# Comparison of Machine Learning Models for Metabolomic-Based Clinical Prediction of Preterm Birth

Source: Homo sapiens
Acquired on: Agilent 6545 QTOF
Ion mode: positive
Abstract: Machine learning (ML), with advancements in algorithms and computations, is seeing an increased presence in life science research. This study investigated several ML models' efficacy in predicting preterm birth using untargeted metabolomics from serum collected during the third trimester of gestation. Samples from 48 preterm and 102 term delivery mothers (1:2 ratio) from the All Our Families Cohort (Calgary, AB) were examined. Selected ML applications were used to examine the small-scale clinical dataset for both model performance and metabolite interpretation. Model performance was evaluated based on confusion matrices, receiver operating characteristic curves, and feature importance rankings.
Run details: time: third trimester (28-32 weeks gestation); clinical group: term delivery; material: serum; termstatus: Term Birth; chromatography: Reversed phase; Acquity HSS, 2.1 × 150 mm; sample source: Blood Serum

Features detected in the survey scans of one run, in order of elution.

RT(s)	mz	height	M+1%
287	916.517	3.2e2	-
288	642.869	7.3e2	-
288	261.156	5.3e2	-
288	810.506	3.8e2	-
288	794.434	3.8e2	-
288	693.405	3.4e2	-
288	539.810	3.3e2	-
288	209.114	1.1e3	-
288	886.011	1.1e3	64
288	917.528	6.3e2	-
288	840.484	6.1e2	-
288	391.193	6.1e2	-
288	837.483	5.6e2	-
288	838.480	5.3e2	88
288	227.125	4.3e2	-
288	221.078	3.1e2	-
288	211.143	1.1e3	-
288	179.068	7.7e2	-
288	416.750	6.0e2	-
288	527.316	3.7e2	-
288	808.489	3.2e2	-
289	666.270	1.1e3	72
289	449.837	7.2e2	85
289	698.905	5.5e2	64
289	864.406	5.5e2	60
289	896.018	4.9e2	-
289	655.279	8.9e2	69
289	215.126	5.9e2	-
289	161.057	5.5e2	-
289	790.954	5.0e2	-
289	674.253	4.6e2	-
289	432.709	3.9e2	-
289	122.096	3.4e2	-
289	165.089	1.4e3	-
289	249.109	1.1e3	-
289	789.463	8.1e2	-
289	902.020	4.3e2	-
289	432.245	3.7e2	-
290	272.185	1.4e3	-
290	580.345	9.1e2	-
